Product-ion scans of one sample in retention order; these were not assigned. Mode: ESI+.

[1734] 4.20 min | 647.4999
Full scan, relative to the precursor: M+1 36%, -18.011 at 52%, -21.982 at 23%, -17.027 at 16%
94.0146 ... 35 / 136.0041 ... 35 / 150.0890 ... 66 / 180.0991 ... 59 / 194.1156 ... 153 / 206.1155 ... 107 / 217.9479 ... 112 / 217.9711 ... 62 / 220.1308 ... 440 / 223.1181 ... 124 / 280.1529 ... 245 / 320.2562 ... 89 / 350.2293 ... 73 / 484.1942 ... 42 / 647.4927 ... 1000

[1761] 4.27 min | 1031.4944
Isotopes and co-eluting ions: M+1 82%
75.9568 ... 13 / 178.8850 ... 9 / 215.7533 ... 42 / 215.7783 ... 13 / 242.8633 ... 9 / 309.0875 ... 10 / 681.9822 ... 12 / 759.3769 ... 20 / 835.4029 ... 17 / 925.4428 ... 12 / 1031.4926 ... 1000

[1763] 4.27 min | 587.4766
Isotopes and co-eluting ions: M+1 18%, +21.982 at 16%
60.9433 ... 48 / 65.0075 ... 22 / 89.0602 ... 28 / 123.0299 ... 23 / 214.8878 ... 190 / 290.2106 ... 34 / 306.2052 ... 67 / 318.2396 ... 24 / 334.2338 ... 114 / 355.6742 ... 25 / 394.1997 ... 29 / 587.4757 ... 1000

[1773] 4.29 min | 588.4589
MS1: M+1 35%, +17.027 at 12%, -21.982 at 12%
60.9434 ... 37 / 79.9644 ... 16 / 214.8893 ... 142 / 247.0011 ... 16 / 260.0613 ... 16 / 289.1741 ... 16 / 290.2090 ... 17 / 291.1913 ... 41 / 292.2252 ... 83 / 309.2058 ... 16 / 318.2412 ... 28 / 319.2257 ... 24 / 320.2551 ... 116 / 335.2405 ... 17 / 588.4630 ... 1000

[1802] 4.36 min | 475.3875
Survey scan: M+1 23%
60.8352 ... 29 / 60.8383 ... 46 / 77.6210 ... 21 / 84.1431 ... 22 / 194.1151 ... 1000 / 215.4212 ... 158 / 281.1227 ... 31 / 353.5099 ... 22

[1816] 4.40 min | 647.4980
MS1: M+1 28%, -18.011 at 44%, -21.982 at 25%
89.0601 ... 68 / 100.9443 ... 52 / 180.1003 ... 59 / 194.1151 ... 190 / 206.1152 ... 171 / 215.2040 ... 286 / 215.2291 ... 93 / 220.1309 ... 501 / 223.1185 ... 90 / 280.1516 ... 240 / 318.2411 ... 73 / 320.2565 ... 56 / 336.2505 ... 119 / 350.2315 ... 104 / 352.2437 ... 64 / 365.3291 ... 66 / 647.4887 ... 1000

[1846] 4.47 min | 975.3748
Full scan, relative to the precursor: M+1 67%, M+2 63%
133.1476 ... 6 / 167.0859 ... 12 / 185.0955 ... 8 / 216.9431 ... 18 / 216.9682 ... 10 / 302.2037 ... 6 / 315.9753 ... 6 / 406.6698 ... 5 / 434.1026 ... 6 / 458.8339 ... 6 / 485.1334 ... 8 / 511.1366 ... 73 / 512.1433 ... 27 / 526.1612 ... 15 / 553.1685 ... 11 / 745.3568 ... 28 / 803.2081 ... 7 / 807.2793 ... 15 / 835.4069 ... 13 / 842.6933 ... 5 / 911.4335 ... 12 / 975.3741 ... 1000

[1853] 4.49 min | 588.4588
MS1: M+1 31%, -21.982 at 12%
60.9848 ... 12 / 60.9877 ... 10 / 63.8956 ... 9 / 66.9195 ... 9 / 214.7674 ... 96 / 217.8484 ... 11 / 291.1930 ... 36 / 292.2239 ... 94 / 318.2372 ... 12 / 319.2248 ... 40 / 320.2567 ... 128 / 326.1465 ... 11 / 335.2378 ... 13 / 588.4620 ... 1000

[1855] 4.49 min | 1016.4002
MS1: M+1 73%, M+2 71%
511.1361 ... 45 / 745.3569 ... 21 / 975.3731 ... 1000

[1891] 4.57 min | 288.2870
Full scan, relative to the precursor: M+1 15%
288.2872 ... 1000

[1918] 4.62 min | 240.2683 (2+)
57.0706 ... 61 / 69.0705 ... 99 / 71.0862 ... 34 / 81.0705 ... 38 / 83.0861 ... 112 / 95.0861 ... 54 / 97.0653 ... 29 / 97.1017 ... 75 / 100.0762 ... 41 / 109.1016 ... 47 / 111.0809 ... 34 / 111.1173 ... 42 / 114.0917 ... 49 / 121.1016 ... 41 / 123.1171 ... 30 / 128.1073 ... 30 / 135.1169 ... 51 / 149.1326 ... 51 / 183.1745 ... 28 / 205.1954 ... 124 / 223.2059 ... 91 / 240.2692 ... 1000

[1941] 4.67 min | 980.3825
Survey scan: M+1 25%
104.1075 ... 38 / 133.0864 ... 11 / 188.9284 ... 10 / 224.1655 ... 11 / 360.3173 ... 12 / 427.0838 ... 11 / 514.1409 ... 36 / 515.1451 ... 38 / 516.1490 ... 21 / 520.6012 ... 10 / 734.2297 ... 12 / 748.3721 ... 22 / 838.4245 ... 13 / 914.4328 ... 15 / 980.3837 ... 1000

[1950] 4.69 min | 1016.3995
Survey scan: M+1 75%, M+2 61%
511.1356 ... 46 / 975.3728 ... 1000

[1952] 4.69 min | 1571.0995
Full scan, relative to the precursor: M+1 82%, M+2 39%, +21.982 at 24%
124.9994 ... 28 / 184.0733 ... 689 / 214.7731 ... 135 / 341.3067 ... 28 / 506.3616 ... 162 / 524.3708 ... 1000 / 975.3635 ... 36 / 976.3669 ... 58 / 978.3754 ... 23 / 1047.7339 ... 40

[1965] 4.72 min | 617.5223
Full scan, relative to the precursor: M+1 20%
60.9732 ... 7 / 60.9762 ... 12 / 104.1075 ... 12 / 186.0366 ... 5 / 193.8311 ... 6 / 214.8234 ... 49 / 318.2445 ... 7 / 319.2442 ... 10 / 336.2505 ... 98 / 338.2665 ... 8 / 354.2115 ... 11 / 617.5223 ... 1000

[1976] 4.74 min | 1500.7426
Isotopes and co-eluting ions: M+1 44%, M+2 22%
104.1074 ... 81 / 975.3739 ... 92 / 976.3765 ... 345 / 977.3750 ... 1000 / 978.3751 ... 20

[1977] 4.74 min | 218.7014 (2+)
56.3189 ... 343 / 57.0705 ... 404 / 60.6800 ... 508 / 65.2162 ... 331 / 67.0550 ... 288 / 67.2782 ... 347 / 71.0858 ... 427 / 71.1297 ... 292 / 71.8150 ... 277 / 93.0704 ... 384 / 95.0868 ... 286 / 107.0860 ... 706 / 109.1015 ... 307 / 117.1803 ... 321 / 121.1013 ... 849 / 135.1167 ... 1000 / 136.0758 ... 364 / 176.2970 ... 289 / 188.0062 ... 401

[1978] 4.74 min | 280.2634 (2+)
57.0705 ... 136 / 67.0549 ... 188 / 69.0704 ... 263 / 81.0704 ... 350 / 83.0860 ... 241 / 95.0859 ... 420 / 97.1016 ... 209 / 107.0857 ... 89 / 109.1014 ... 335 / 114.0915 ... 88 / 121.1011 ... 133 / 123.1169 ... 237 / 133.1012 ... 169 / 135.1169 ... 120 / 147.1165 ... 133 / 149.1325 ... 139 / 161.1317 ... 114 / 163.1484 ... 104 / 165.1639 ... 90 / 245.2265 ... 501 / 263.2368 ... 550 / 280.2638 ... 1000

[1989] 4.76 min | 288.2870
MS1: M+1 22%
216.9830 ... 9 / 288.2872 ... 1000

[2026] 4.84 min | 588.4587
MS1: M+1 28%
60.9436 ... 24 / 88.9470 ... 9 / 104.1073 ... 13 / 131.0365 ... 11 / 214.8940 ... 75 / 227.0014 ... 10 / 291.1928 ... 59 / 292.2246 ... 117 / 319.2237 ... 53 / 320.2563 ... 131 / 335.2400 ... 13 / 346.0708 ... 9 / 430.0943 ... 10 / 527.2054 ... 15 / 588.4617 ... 1000

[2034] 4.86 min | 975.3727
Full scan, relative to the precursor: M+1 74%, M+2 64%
70.9766 ... 7 / 94.9212 ... 8 / 140.8319 ... 7 / 167.0854 ... 20 / 302.2103 ... 12 / 339.9385 ... 7 / 355.2208 ... 7 / 485.1356 ... 12 / 509.2192 ... 7 / 511.1357 ... 81 / 512.1432 ... 35 / 526.1577 ... 17 / 553.1733 ... 14 / 657.7338 ... 8 / 687.1564 ... 8 / 706.2820 ... 10 / 745.3538 ... 34 / 807.2705 ... 19 / 835.4018 ... 11 / 911.4289 ... 20 / 975.3730 ... 1000

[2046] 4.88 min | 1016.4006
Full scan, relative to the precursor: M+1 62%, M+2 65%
214.7643 ... 45 / 511.1342 ... 41 / 512.1461 ... 21 / 975.3740 ... 1000

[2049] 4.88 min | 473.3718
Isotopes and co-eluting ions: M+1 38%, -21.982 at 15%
60.9855 ... 11 / 85.0295 ... 5 / 90.9772 ... 8 / 179.9869 ... 5 / 191.1156 ... 194 / 192.1004 ... 8 / 209.1259 ... 8 / 210.1103 ... 216 / 214.7827 ... 48 / 473.3725 ... 1000

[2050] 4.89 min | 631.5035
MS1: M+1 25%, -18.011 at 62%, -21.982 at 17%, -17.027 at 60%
60.9847 ... 22 / 89.0604 ... 14 / 180.0996 ... 17 / 194.1157 ... 23 / 214.7731 ... 103 / 220.1324 ... 14 / 236.1261 ... 19 / 250.1420 ... 15 / 318.2418 ... 29 / 320.2582 ... 16 / 334.2360 ... 37 / 336.2524 ... 24 / 350.2344 ... 53 / 368.2641 ... 26 / 458.3946 ... 18 / 460.3782 ... 43 / 473.3733 ... 33 / 474.3933 ... 43 / 487.3869 ... 22 / 489.3740 ... 12 / 503.3819 ... 63 / 631.5015 ... 1000

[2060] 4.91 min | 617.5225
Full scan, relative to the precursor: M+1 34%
60.9754 ... 12 / 214.8056 ... 13 / 214.8317 ... 26 / 320.2567 ... 8 / 321.2591 ... 6 / 336.2507 ... 95 / 338.2674 ... 9 / 497.1468 ... 5 / 601.7690 ... 6 / 617.5220 ... 1000

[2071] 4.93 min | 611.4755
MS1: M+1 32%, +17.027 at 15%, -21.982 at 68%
60.9860 ... 13 / 214.7733 ... 30 / 214.7998 ... 39 / 294.7403 ... 7 / 302.9507 ... 7 / 332.2194 ... 272 / 465.2313 ... 8 / 559.8044 ... 7 / 611.4760 ... 1000

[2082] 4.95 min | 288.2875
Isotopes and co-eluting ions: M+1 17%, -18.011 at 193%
218.1530 ... 7 / 288.2876 ... 1000

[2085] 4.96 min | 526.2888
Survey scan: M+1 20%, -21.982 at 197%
86.0969 ... 41 / 89.0601 ... 28 / 104.1075 ... 315 / 105.1109 ... 81 / 124.9373 ... 31 / 133.0860 ... 23 / 167.9799 ... 264 / 184.0736 ... 379 / 185.0771 ... 123 / 185.9904 ... 35 / 186.0779 ... 89 / 215.1318 ... 66 / 465.2358 ... 1000 / 483.2450 ... 28 / 508.3674 ... 30 / 526.2866 ... 409

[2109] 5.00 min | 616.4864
53.0595 ... 63 / 60.9727 ... 127 / 89.0601 ... 73 / 94.8830 ... 64 / 214.8072 ... 515 / 318.2410 ... 960 / 319.2275 ... 245 / 320.2562 ... 1000 / 333.1500 ... 74 / 334.2356 ... 466 / 335.1674 ... 487 / 335.2380 ... 407 / 336.2536 ... 69 / 465.2368 ... 156

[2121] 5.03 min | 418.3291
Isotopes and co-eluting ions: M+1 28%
89.0270 ... 113 / 154.1219 ... 166 / 205.2098 ... 134 / 215.8305 ... 654 / 257.1749 ... 123 / 274.2151 ... 1000 / 362.6931 ... 131

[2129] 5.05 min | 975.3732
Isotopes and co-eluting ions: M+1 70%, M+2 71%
104.9390 ... 8 / 167.0857 ... 14 / 349.0755 ... 8 / 511.1370 ... 71 / 512.1461 ... 22 / 526.1616 ... 11 / 553.1711 ... 18 / 627.0452 ... 8 / 745.3606 ... 22 / 807.2794 ... 13 / 835.4088 ... 12 / 911.4279 ... 16 / 975.3730 ... 1000

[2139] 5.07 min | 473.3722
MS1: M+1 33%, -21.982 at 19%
60.9853 ... 10 / 191.1157 ... 185 / 192.0996 ... 9 / 210.1104 ... 218 / 214.7698 ... 41 / 473.3723 ... 1000

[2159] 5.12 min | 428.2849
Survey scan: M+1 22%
60.9152 ... 7 / 60.9184 ... 13 / 85.0288 ... 48 / 215.0077 ... 45 / 325.3285 ... 18 / 372.2212 ... 16 / 403.7341 ... 7 / 428.2841 ... 1000

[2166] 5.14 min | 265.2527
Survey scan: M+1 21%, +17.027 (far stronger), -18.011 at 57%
55.0550 ... 108 / 57.0706 ... 98 / 67.0549 ... 92 / 69.0705 ... 252 / 71.0861 ... 85 / 81.0704 ... 217 / 83.0861 ... 333 / 93.0703 ... 72 / 95.0860 ... 256 / 97.0652 ... 83 / 97.1016 ... 314 / 107.0860 ... 73 / 109.1015 ... 182 / 111.0807 ... 91 / 111.1171 ... 146 / 121.1013 ... 169 / 123.1169 ... 78 / 135.1169 ... 203 / 149.1326 ... 142 / 163.1480 ... 82 / 247.2420 ... 316 / 265.2520 ... 1000

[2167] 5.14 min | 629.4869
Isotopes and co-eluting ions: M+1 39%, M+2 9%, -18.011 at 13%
89.0602 ... 102 / 124.9776 ... 34 / 133.0858 ... 36 / 220.1313 ... 69 / 223.9391 ... 31 / 262.1416 ... 240 / 276.1570 ... 625 / 290.1732 ... 85 / 298.8795 ... 32 / 302.2088 ... 39 / 315.1534 ... 31 / 316.2236 ... 59 / 332.2196 ... 69 / 336.2519 ... 124 / 350.2299 ... 117 / 355.1630 ... 31 / 513.3979 ... 45 / 527.4153 ... 115 / 573.5419 ... 38 / 629.4850 ... 1000

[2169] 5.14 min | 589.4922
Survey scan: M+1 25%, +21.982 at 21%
60.9750 ... 30 / 80.0782 ... 15 / 95.0858 ... 28 / 109.1026 ... 17 / 214.8085 ... 36 / 214.8333 ... 122 / 292.2248 ... 20 / 308.2192 ... 73 / 336.2504 ... 48 / 589.4933 ... 1000

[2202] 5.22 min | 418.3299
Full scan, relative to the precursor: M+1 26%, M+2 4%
60.9748 ... 193 / 60.9776 ... 341 / 214.8027 ... 1000 / 214.8290 ... 674 / 220.2510 ... 175 / 274.2133 ... 629 / 302.1669 ... 495 / 355.6601 ... 183 / 418.3252 ... 640

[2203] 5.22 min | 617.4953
60.9729 ... 63 / 214.8104 ... 270 / 320.2565 ... 181 / 321.2589 ... 133 / 336.2506 ... 1000 / 338.2706 ... 65

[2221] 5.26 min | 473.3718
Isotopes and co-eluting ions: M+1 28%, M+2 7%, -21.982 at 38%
89.1023 ... 13 / 191.1155 ... 186 / 207.9792 ... 13 / 210.1102 ... 182 / 473.3730 ... 1000

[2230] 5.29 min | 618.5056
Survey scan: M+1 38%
60.9768 ... 8 / 214.8159 ... 39 / 302.1588 ... 8 / 320.2566 ... 208 / 321.2383 ... 8 / 336.2524 ... 19 / 337.2557 ... 17 / 618.5136 ... 1000

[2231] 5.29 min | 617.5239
60.9737 ... 8 / 60.9768 ... 6 / 214.8059 ... 51 / 241.2046 ... 6 / 277.9316 ... 5 / 302.1584 ... 9 / 318.2449 ... 7 / 319.2351 ... 7 / 320.2591 ... 30 / 321.2589 ... 26 / 336.2509 ... 126 / 337.2476 ... 6 / 338.2668 ... 7 / 617.5217 ... 1000

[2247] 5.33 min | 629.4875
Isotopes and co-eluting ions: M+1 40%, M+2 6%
71.0863 ... 43 / 89.0604 ... 125 / 114.9978 ... 35 / 220.1304 ... 65 / 232.1681 ... 81 / 262.1415 ... 360 / 276.1575 ... 948 / 290.1732 ... 47 / 321.0759 ... 43 / 332.2188 ... 46 / 336.2517 ... 137 / 348.2177 ... 37 / 350.2299 ... 176 / 513.4113 ... 46 / 527.4188 ... 132 / 537.9536 ... 41 / 629.4874 ... 1000

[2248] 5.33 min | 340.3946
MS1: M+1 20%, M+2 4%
57.0706 ... 6 / 60.0814 ... 6 / 69.0702 ... 5 / 217.7762 ... 6 / 217.8001 ... 6 / 340.3944 ... 1000

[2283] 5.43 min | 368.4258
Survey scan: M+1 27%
60.0814 ... 8 / 368.4256 ... 1000

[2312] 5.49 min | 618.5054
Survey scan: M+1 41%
60.9764 ... 10 / 214.8176 ... 39 / 320.2560 ... 275 / 321.2364 ... 8 / 336.2502 ... 19 / 337.2543 ... 16 / 618.5107 ... 1000

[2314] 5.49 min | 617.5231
60.9753 ... 9 / 214.8211 ... 37 / 318.2415 ... 7 / 319.2263 ... 14 / 320.2600 ... 35 / 321.2597 ... 41 / 336.2503 ... 94 / 617.5183 ... 1000

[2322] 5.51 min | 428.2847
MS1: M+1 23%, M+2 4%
59.9571 ... 6 / 60.9831 ... 11 / 85.0292 ... 28 / 140.9329 ... 6 / 164.0851 ... 7 / 165.0910 ... 11 / 302.2151 ... 9 / 325.3293 ... 13 / 372.2220 ... 19 / 428.2849 ... 1000

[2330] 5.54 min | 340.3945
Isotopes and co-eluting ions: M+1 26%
60.0814 ... 6 / 60.9530 ... 5 / 214.8637 ... 11 / 214.8900 ... 14 / 340.3944 ... 1000

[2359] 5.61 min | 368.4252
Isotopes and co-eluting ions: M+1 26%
60.0815 ... 9 / 368.4250 ... 1000

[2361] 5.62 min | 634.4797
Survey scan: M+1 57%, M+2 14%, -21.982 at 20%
60.0831 ... 854 / 89.0597 ... 1000 / 320.2564 ... 743 / 403.7557 ... 789

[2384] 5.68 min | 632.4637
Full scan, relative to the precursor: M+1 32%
81.0702 ... 360 / 97.1020 ... 374 / 233.8242 ... 336 / 264.2688 ... 938 / 336.2456 ... 340 / 614.6190 ... 1000

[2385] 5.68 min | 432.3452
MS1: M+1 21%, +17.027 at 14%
50.9819 ... 387 / 77.0510 ... 455 / 89.0601 ... 597 / 119.0859 ... 388 / 137.0594 ... 540 / 154.1224 ... 426 / 184.1360 ... 409 / 274.2144 ... 1000 / 288.2313 ... 453 / 397.3492 ... 814 / 415.3591 ... 893

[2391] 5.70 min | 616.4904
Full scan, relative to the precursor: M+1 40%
60.9764 ... 12 / 89.0600 ... 8 / 133.0857 ... 6 / 184.1387 ... 6 / 214.8075 ... 42 / 318.2408 ... 15 / 319.2241 ... 117 / 320.2559 ... 254 / 321.2585 ... 6 / 334.2352 ... 16 / 335.2403 ... 14 / 416.9283 ... 6 / 616.4933 ... 1000

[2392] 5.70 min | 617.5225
60.9190 ... 8 / 214.9913 ... 30 / 215.0170 ... 7 / 319.2227 ... 23 / 320.2255 ... 11 / 320.2596 ... 61 / 321.2596 ... 57 / 336.2505 ... 84 / 338.2654 ... 5 / 617.5154 ... 1000

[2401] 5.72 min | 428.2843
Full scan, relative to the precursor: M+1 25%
60.9806 ... 6 / 60.9833 ... 9 / 85.0290 ... 12 / 325.3304 ... 14 / 372.2214 ... 19 / 428.2843 ... 1000

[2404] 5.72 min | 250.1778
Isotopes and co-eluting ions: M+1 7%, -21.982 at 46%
91.0547 ... 273 / 142.0094 ... 13 / 168.9426 ... 17 / 174.0293 ... 14 / 218.0712 ... 40 / 218.0926 ... 19 / 232.0741 ... 21 / 250.1773 ... 1000

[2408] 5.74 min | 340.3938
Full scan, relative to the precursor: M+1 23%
60.0812 ... 8 / 214.8675 ... 18 / 214.8928 ... 5 / 340.3939 ... 1000

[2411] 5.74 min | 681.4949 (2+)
117.0918 ... 158 / 129.3113 ... 126 / 133.0859 ... 1000 / 153.1117 ... 121 / 177.1121 ... 342 / 180.3541 ... 151 / 492.3672 ... 341 / 608.6680 ... 123 / 618.5173 ... 134 / 626.6099 ... 132 / 909.7625 ... 148

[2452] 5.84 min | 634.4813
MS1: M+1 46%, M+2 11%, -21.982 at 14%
80.0269 ... 34 / 89.0603 ... 66 / 216.7904 ... 142 / 272.1750 ... 42 / 291.2293 ... 36 / 320.2566 ... 45 / 634.4888 ... 1000

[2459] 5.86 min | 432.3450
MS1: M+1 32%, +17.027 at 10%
60.9844 ... 222 / 72.9216 ... 125 / 74.8862 ... 130 / 89.0600 ... 191 / 133.0856 ... 275 / 154.1239 ... 157 / 214.7706 ... 1000 / 236.1738 ... 124 / 264.8864 ... 135 / 274.2139 ... 324 / 302.1867 ... 400 / 432.3399 ... 561

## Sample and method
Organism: Mus musculus
Acquired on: Thermo Q Exactive HF-X Orbitrap
Sample: material: liver; extract: water/methanol/MTBE liquid-liquid partition; method: reversed phase C18 lipidomics, positive/negative switching; genotype: wild type; strain: C57BL/6J; chromatography: Reversed phase; Acquity BEH C18 (100 x 2.1mm, 1.7um)
Title: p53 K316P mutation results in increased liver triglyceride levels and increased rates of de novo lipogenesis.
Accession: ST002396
